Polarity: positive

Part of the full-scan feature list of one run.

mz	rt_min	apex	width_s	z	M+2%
684.635	17.63	4.3e1	5	-	-
599.534	17.63	4.1e1	8	-	-
705.703	17.63	3.9e1	3	-	-
469.940	17.63	3.5e1	5	-	-
668.641	17.64	5.9e1	4	-	-
726.695	17.64	3.8e1	9	-	-
129.993	17.64	3.3e1	13	-	-
555.575	17.64	3.1e1	6	-	-
556.589	17.64	2.8e1	3	-	-
764.544	17.64	2.8e1	5	-	-
430.919	17.65	5.0e1	7	-	-
217.115	17.65	2.5e1	4	-	-
304.990	17.65	2.4e1	4	-	-
459.355	17.65	1.9e1	3	-	-
619.606	17.66	6.2e1	4	-	-
698.654	17.66	5.3e1	8	-	-
526.538	17.66	5.2e1	10	-	-
509.493	17.66	2.8e1	6	-	-
498.903	17.66	2.5e1	5	-	-
242.935	17.66	2.3e1	4	-	-
752.736	17.66	2.3e1	3	-	-
702.679	17.67	6.4e1	5	-	-
687.652	17.67	4.5e1	4	-	-
558.517	17.67	3.7e1	4	-	-
731.718	17.67	3.4e1	4	-	-
145.993	17.67	2.5e1	4	-	-
704.681	17.67	6.4e1	8	-	-
588.561	17.67	6.2e1	9	-	-
669.635	17.67	5.6e1	4	-	-
712.672	17.67	4.2e1	6	-	-
533.484	17.67	3.7e1	9	-	-
745.700	17.67	3.5e1	9	-	-
513.520	17.67	2.2e1	4	-	-
124.086	17.67	1.3e1	9	-	-
522.513	17.68	4.4e1	4	-	-
784.747	17.68	2.9e1	3	-	-
542.571	17.68	2.2e1	4	-	-
581.596	17.69	5.8e1	5	-	-
523.504	17.69	4.7e1	17	-	-
537.528	17.69	4.6e1	5	-	-
525.521	17.69	4.2e1	12	-	-
445.315	17.69	3.0e1	3	-	-
763.574	17.69	2.2e1	6	-	-
484.479	17.69	2.2e1	5	-	-
465.414	17.69	1.7e1	2	-	-
135.005	17.69	1.3e1	7	-	-
548.519	17.70	5.9e1	10	-	-
657.611	17.70	5.6e1	9	-	-
551.530	17.70	5.2e1	7	-	-
561.516	17.70	4.4e1	5	-	-
494.472	17.70	2.7e1	6	-	-
569.489	17.70	2.4e1	6	-	-
469.948	17.70	2.2e1	5	-	-
642.609	17.71	6.1e1	9	-	-
599.548	17.71	4.7e1	3	-	-
531.468	17.71	4.5e1	5	-	-
669.618	17.71	3.8e1	3	-	-
508.486	17.71	3.6e1	10	-	-
612.653	17.71	3.3e1	6	-	-
530.466	17.71	2.4e1	5	-	-
547.506	17.72	4.9e1	7	-	-
510.508	17.72	4.3e1	4	-	-
685.651	17.72	4.2e1	9	-	-
740.677	17.72	3.8e1	6	-	-
429.326	17.72	3.7e1	8	-	-
505.463	17.72	2.6e1	3	-	-
393.310	17.72	1.9e1	5	-	-
700.663	17.72	6.2e1	5	-	-
675.667	17.72	5.2e1	6	-	-
615.568	17.72	5.1e1	7	-	-
625.655	17.72	3.9e1	4	-	-
507.473	17.72	3.2e1	5	-	-
385.307	17.72	3.2e1	7	-	-
727.687	17.72	2.7e1	6	-	-
875.718	17.72	1.6e1	6	-	-
643.595	17.73	5.9e1	5	-	-
539.547	17.73	5.1e1	7	-	-
714.690	17.73	4.5e1	5	-	-
533.493	17.73	4.1e1	10	-	-
746.727	17.73	3.4e1	4	-	-
480.457	17.73	3.2e1	9	-	-
495.475	17.73	2.4e1	5	-	-
567.576	17.74	6.0e1	9	-	-
728.686	17.74	5.1e1	6	-	-
571.499	17.74	4.7e1	5	-	-
687.652	17.74	4.2e1	4	-	-
708.530	17.74	4.0e1	2	-	-
729.707	17.74	2.4e1	5	-	-
665.475	17.74	1.6e1	2	-	-
601.546	17.75	5.7e1	6	-	-
573.520	17.75	5.3e1	9	-	-
673.640	17.75	5.2e1	4	-	-
668.658	17.75	5.2e1	4	-	-
537.521	17.75	4.7e1	17	-	-
701.675	17.75	4.3e1	6	-	-
494.481	17.75	2.8e1	5	-	-
589.556	17.76	6.2e1	16	-	-
549.521	17.76	6.1e1	12	-	-
629.584	17.76	6.0e1	20	-	-
686.665	17.76	5.8e1	4	-	-
671.618	17.76	5.3e1	5	-	-
656.605	17.76	5.3e1	4	-	-
716.718	17.76	4.8e1	5	-	-
724.679	17.76	4.3e1	4	-	-
357.269	17.76	4.1e1	4	-	-
518.484	17.76	2.9e1	7	-	-
466.434	17.76	2.5e1	5	-	-
475.403	17.76	2.1e1	4	-	-
490.441	17.76	1.7e1	4	-	-
524.528	17.77	6.2e1	10	-	-
690.696	17.77	6.1e1	3	-	-
551.541	17.77	5.9e1	5	-	-
535.501	17.77	5.0e1	8	-	-
683.634	17.77	4.6e1	8	-	-
669.609	17.77	4.2e1	5	-	-
492.460	17.77	3.0e1	8	-	-
491.442	17.77	2.4e1	2	-	-
304.987	17.77	2.1e1	3	-	-
534.507	17.78	5.8e1	5	-	-
684.656	17.78	5.4e1	4	-	-
702.692	17.78	5.0e1	3	-	-
559.507	17.78	4.4e1	5	-	-
521.495	17.78	4.4e1	3	-	-
445.329	17.78	3.1e1	3	-	-
544.499	17.78	2.6e1	4	-	-
479.445	17.78	1.4e1	6	-	-
659.627	17.78	5.8e1	9	-	-
561.524	17.78	5.0e1	4	-	-
520.493	17.78	4.8e1	10	-	-
525.529	17.78	3.9e1	8	-	-
217.109	17.78	3.5e1	2	-	-
482.467	17.78	3.2e1	4	-	-
129.990	17.78	3.1e1	4	-	-
719.708	17.78	2.5e1	3	-	-
627.574	17.79	5.8e1	3	-	-
335.287	17.79	1.6e1	4	-	-
262.875	17.82	6.0e1	3	-	-
100.117	17.82	5.5e1	2	-	-
183.966	17.83	4.1e1	4	-	-
178.995	17.83	3.1e1	3	-	-
158.007	17.83	3.7e1	3	-	-
124.963	17.84	3.2e1	5	-	-
370.839	17.85	4.4e1	7	-	-
156.973	17.85	4.3e1	3	-	-
108.966	17.85	1.9e1	6	-	-
428.802	17.85	1.5e1	5	-	-
253.906	17.87	4.8e1	3	-	-
153.008	17.87	1.3e1	5	-	-
139.470	17.88	2.3e1	4	-	-
413.756	17.88	2.2e1	5	-	-
325.838	17.88	1.6e1	4	-	-
425.772	17.89	4.8e1	3	-	-
212.893	17.89	2.8e1	3	-	-
348.797	17.89	2.2e1	5	-	-
469.716	17.89	9.2e0	5	-	-
133.932	17.89	4.7e1	3	-	-
272.893	17.89	3.9e1	4	-	-
329.817	17.89	1.5e1	6	-	-
563.664	17.89	1.2e1	3	-	-
174.961	17.90	4.4e1	3	-	-
293.862	17.90	3.6e1	5	-	-
294.870	17.90	3.3e1	5	-	-
117.961	17.90	2.7e1	5	-	-
490.818	17.90	1.2e1	3	-	-
275.892	17.91	6.0e1	4	-	-
358.826	17.91	3.4e1	3	-	-
145.933	17.92	5.7e1	4	-	-
300.905	17.92	2.5e1	5	-	-
158.006	17.92	1.8e1	8	-	-
109.969	17.92	1.1e1	6	-	-
156.970	17.93	5.2e1	3	-	-
127.969	17.93	2.2e1	13	-	-
110.522	17.94	4.2e1	16	-	-
115.967	17.94	3.3e1	4	-	-
109.023	17.94	2.2e1	8	-	-
253.841	17.94	9.2e0	5	-	-
112.962	17.94	6.2e1	17	-	-
169.982	17.94	5.8e1	11	-	-
112.021	17.94	3.6e1	6	-	-
185.985	17.94	2.0e1	6	-	-
113.020	17.94	1.2e1	6	-	-
167.987	17.94	1.0e1	5	-	-
127.458	17.95	1.8e1	5	-	-
285.894	17.95	1.2e1	2	-	-
148.475	17.95	1.1e1	5	-	-
102.015	17.95	1.0e1	8	-	-
275.898	17.96	6.4e1	6	-	-
153.990	17.96	2.6e1	2	-	-
449.816	17.96	1.3e1	8	-	-
297.897	17.96	1.1e1	5	-	-
103.961	17.96	1.0e1	6	-	-
145.936	17.97	5.0e1	5	-	-
201.013	17.97	4.7e1	9	-	-
512.839	17.98	4.3e1	4	-	-
187.964	17.98	1.5e1	5	-	-
151.961	17.98	1.3e1	4	-	-
247.952	17.98	8.1e0	5	-	-
512.829	17.99	4.1e1	9	-	-
304.901	17.99	4.1e1	6	-	-
140.998	17.99	2.2e1	4	-	-
